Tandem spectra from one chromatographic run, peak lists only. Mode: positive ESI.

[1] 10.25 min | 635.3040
strong (>30%): 633.4274 607.2939 576.2990 575.3015 562.2849 561.2806 519.2427 498.9011 461.2348 430.9138 294.9396 226.9518 158.9651
medium (5-30%): 633.4713 631.4692 620.2995 563.3077 547.2734 534.2562 462.2376 447.2172 397.1804 370.1545 362.9234 264.1789 218.0977 198.0317 130.1594

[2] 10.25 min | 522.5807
strong (>30%): 519.5983 504.3200 503.2257 490.3092 489.5119 485.7983 479.3758 453.2704 405.8498 385.3903 320.3007 314.1191 307.2473 298.3487 270.3139 235.1691 206.0768 205.1236 201.1413 184.8916 179.1149 173.1040 171.0052 153.0709 153.0490 151.0731 131.1626 131.0897

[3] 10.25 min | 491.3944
strong (>30%): 489.4250 489.3378 489.2177 488.3475 475.3755 447.3641 445.3587 431.3401 430.0598 429.3873 413.2700 359.2282 357.1604 345.2706 301.1660 288.9203 270.3193 226.9591 216.9245 205.0809 177.0831 175.1156 165.0974 149.0983 149.0594 146.9795 130.1662 123.1187

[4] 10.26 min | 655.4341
strong (>30%): 653.4283 653.3890 539.2568 401.2243 381.1306 357.1792 325.2240 255.0881 247.1259 205.1179 181.1583 150.1320
medium (5-30%): 652.3179 626.4777 595.4135 590.4149 587.3578 584.3761 529.3701 524.3726 314.9733 286.1074 277.1819 189.1355 185.1200 161.0591 157.0982 135.0799

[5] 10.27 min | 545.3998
strong (>30%): 543.4535 543.3989 524.3179 512.7933 510.3357 510.1334 508.2966 481.2598 477.2258 459.2899 437.1711 423.1009 419.2773 413.2745 398.3275 375.2761 279.1617 278.7993 263.1222 193.0863 184.8899
medium (5-30%): 475.2801 461.5190 419.3309 369.8253 349.1718 257.1136 248.8773

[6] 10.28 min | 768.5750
strong (>30%): 766.5755 766.5115 765.5479 751.5851 750.5844 749.5703 748.5742 734.5942 733.5827 634.8760 566.8868 528.3928 498.9048 475.3789 474.3749 236.1508 226.9492
medium (5-30%): 765.4905 764.5850 752.5837 732.5715 730.5651 686.4868 685.4958 680.5099 510.3427 476.3871 456.3676

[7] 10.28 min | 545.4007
strong (>30%): 543.5819 543.3972 542.3345 508.3198 481.2721 471.3365 469.2519 445.3321 435.1684 419.3194 419.2682 381.1480 333.1640 293.1355 270.0927 269.0308 255.2093 245.1773 224.0665 219.1928 155.0658 147.0787 142.0633 139.0784 130.1575 127.0406 119.0870 112.0489

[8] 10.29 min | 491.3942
strong (>30%): 489.3142 489.2265 488.8300 478.4839 463.3686 453.7857 452.9026 452.3437 445.3610 423.1589 413.2622 387.1667 385.8404 352.8974 330.2722 303.1487 287.2366 270.3086 226.9535 210.1193 207.1069 201.1642 183.0977 179.0726 165.0874 163.1422 151.1101 139.0808

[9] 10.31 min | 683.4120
strong (>30%): 681.4729 649.6293 551.5264 550.5147 405.1340 355.0948 310.0832 309.0827 284.2948 217.1044 150.1282
medium (5-30%): 681.4069 680.4575 679.5189 550.3119 518.3658 505.3367 479.1282 450.3606 407.1905 406.1294 359.2212 341.2158 311.1029 281.0239 263.1548 207.9066 177.1310

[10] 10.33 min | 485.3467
strong (>30%): 483.3448 483.2587 482.5526 482.2632 442.3015 372.8943 265.9582 148.0442

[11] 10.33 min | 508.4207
strong (>30%): 464.3822 463.3773
medium (5-30%): 506.5515 505.3443 467.4004 465.3885 464.1575 457.5610 435.2560 374.2175 356.2141 349.2991 320.3086 288.2868 278.8232 249.1510 247.1259 233.1884 233.1445 221.1952 178.0940 177.0888 170.1064 160.0835 139.0736 127.0771 125.1345 111.1177

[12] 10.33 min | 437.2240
strong (>30%): 435.3387 435.2808 435.2250 435.1480 434.7413 434.6998 434.2946 434.1108 418.3788 418.2486 417.3618 416.4028 396.0201 394.3940 394.1925 393.3101 377.3054 372.1607 357.1349 331.2280 318.9814 301.1183 300.9692 226.9566 211.1014 198.9518 167.0315 109.0671

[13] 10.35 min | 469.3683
strong (>30%): 467.5307 467.3923 467.3594 467.2896 467.2374 466.8258 466.7815 466.5370 466.4277 466.2571 429.4424 429.3169 427.2849 426.3590 411.1769 401.0065 383.1718 336.9539 335.1772 323.1755 315.1793 293.1497 276.1648 271.0819 232.0764 178.1739 172.1164 129.9896

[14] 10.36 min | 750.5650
strong (>30%): 735.6005 734.5951 474.3801
medium (5-30%): 748.5499 747.8446 747.3447 736.5836 734.3849 733.5701 728.7168 703.3757 683.5538 683.4467 624.4442 610.9265 494.3411 485.3625 475.3817 472.3706 456.3682 425.0983 362.9204 354.1666 313.2108 291.1210 218.1426 173.0759 109.1047

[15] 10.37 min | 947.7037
strong (>30%): 485.3607
medium (5-30%): 945.6176 487.3723 486.3623 226.9530
weak (<5%): 833.5019 481.5554 362.9288

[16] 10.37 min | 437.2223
strong (>30%): 435.3351 435.2059 434.2818 434.2357 433.7672 417.4314 417.3615 397.3801 378.3177 371.1679 366.1141 357.2745 351.8371 347.6760 324.0060 311.1046 304.9677 303.9120 252.8857 240.8963 235.1333 225.0570 223.0879 151.0712 133.1007
medium (5-30%): 184.8958

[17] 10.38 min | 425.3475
strong (>30%): 423.3394 423.2369 423.1628 411.3581 407.4199 393.3671 391.2227 385.1959 383.3935 379.0725 375.7089 357.2703 357.1517 342.1905 309.2746 305.3219 263.1551 253.1978 209.1369 206.9553 199.1063 191.1695 177.0915 171.1110 165.0876 152.0756 133.1006 95.0847

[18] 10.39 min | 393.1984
strong (>30%): 391.1913 391.1558 331.2026 261.1508 205.1982 149.0218
medium (5-30%): 391.3167 391.2809 390.2550 373.9750 335.1805 307.1224 257.0728 255.9253 255.1014 243.9357 227.2056 169.0541 163.1499 161.0544 137.1257 133.0983 113.1324 105.0742

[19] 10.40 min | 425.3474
strong (>30%): 423.3188 423.2303 423.1305 422.2958 422.2426 409.3383 402.9931 377.9922 359.8932 341.1972 337.1143 282.7951 229.1265 226.1209 177.0888 144.0653

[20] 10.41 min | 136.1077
strong (>30%): 122.0949 121.0877 107.0692
medium (5-30%): 124.0793 120.0831 106.0643 93.0579

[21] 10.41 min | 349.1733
strong (>30%): 347.2565 347.2137 347.1714 347.1284 329.1702 285.2133 284.0147 283.1266 253.2484 245.1308 218.1776 216.9241 209.8714 180.0835 179.1419 175.0423 129.9872 124.1147

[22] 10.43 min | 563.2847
strong (>30%): 561.3840 561.3153 560.3986 536.2847 535.3058 506.2317 461.2336 447.2152 436.2632 435.2528 434.2451 430.8969 385.7236 375.2811 362.9229 341.3298 226.9499 226.1540 208.0620
medium (5-30%): 544.3000 526.3127 519.3005 518.0631 489.2702 420.2782 296.3304 215.0320 159.1156

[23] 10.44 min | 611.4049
strong (>30%): 577.3773 576.3800 575.3833
medium (5-30%): 609.4200 609.4063 608.4593 608.4038 604.1371 589.3581 578.3956 577.8771 577.4467 576.8777 567.0587 546.3889 527.4502 492.7329 432.2678 336.9451 335.1260 331.1883 272.7029 255.2287 226.9568 158.9599 136.1170 97.0627 95.0847

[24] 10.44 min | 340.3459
strong (>30%): 338.3470 338.1698 327.1983 302.2142 301.1496 230.0494 173.0836 171.0266 100.1097

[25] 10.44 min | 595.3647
strong (>30%): 593.4684 593.4063 593.3641 593.2778 549.2817 503.2429 461.2402 226.9491
medium (5-30%): 566.2770 562.8723 534.6137 504.2445 478.2756 459.2487 449.3019 379.2703 335.9973 302.1243 289.2373 281.1645 263.9565 242.9298 231.0587 200.9585 177.0942 171.1437 133.0708 123.0815

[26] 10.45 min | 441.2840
strong (>30%): 439.2829 439.2407 438.2368 437.2368 403.2921 226.9481
medium (5-30%): 439.3391 437.8040 423.3672 400.9415 399.2457 381.2875 375.1915 349.3617 333.1680 315.1783 315.1501 306.8987 227.0912 221.1178 214.1335 193.1334 181.0862 180.1072 167.0707 162.0533 151.0806 148.0794

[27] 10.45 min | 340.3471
strong (>30%): 338.3535 338.3264 301.8815 283.1763 270.9763 268.2900 265.1406 238.0284 210.8813 206.9864 195.0103 190.0865

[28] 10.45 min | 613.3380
strong (>30%): 611.4186 611.3584 577.3800 576.3841 575.3810
medium (5-30%): 610.2491 593.3639 580.7449 579.4460 579.3804 578.3817 575.3095 539.4109 518.3428 517.3433 362.9079 360.2249 359.2155 341.2407 326.0789 243.9415 226.9562 224.1228 217.0997 207.1381 178.0910 136.1112 93.0750

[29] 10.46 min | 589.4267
strong (>30%): 587.4053 586.6252 573.3991 572.3647 571.3795 555.8295 555.4048 525.2828 503.2357 493.2196 492.7185 478.4268 460.3485 388.8528 320.1940 223.1288 201.0116 185.1282 173.0743
medium (5-30%): 553.3784 531.3378 512.3836 487.3350 480.3222 359.2511 320.1477 190.1634 142.0584

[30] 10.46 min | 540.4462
strong (>30%): 538.6260 537.6166 524.4445 398.2961 397.2920
medium (5-30%): 538.3000 537.3492 525.3896 523.4338 497.2791 469.3510 468.7903 441.2838 363.2758 359.8511 336.9237 335.2162 333.1673 329.2130 309.2391 271.1514 265.9644 209.0329 180.1072 162.9488 133.0861 122.0953 121.0627

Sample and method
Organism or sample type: Cyanobacteria
Mass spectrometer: maXis
Preparation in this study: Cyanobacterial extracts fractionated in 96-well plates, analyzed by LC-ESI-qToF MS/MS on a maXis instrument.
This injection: method: LC-ESI-qToF MS/MS, maXis
Dataset: Cyanobacteria
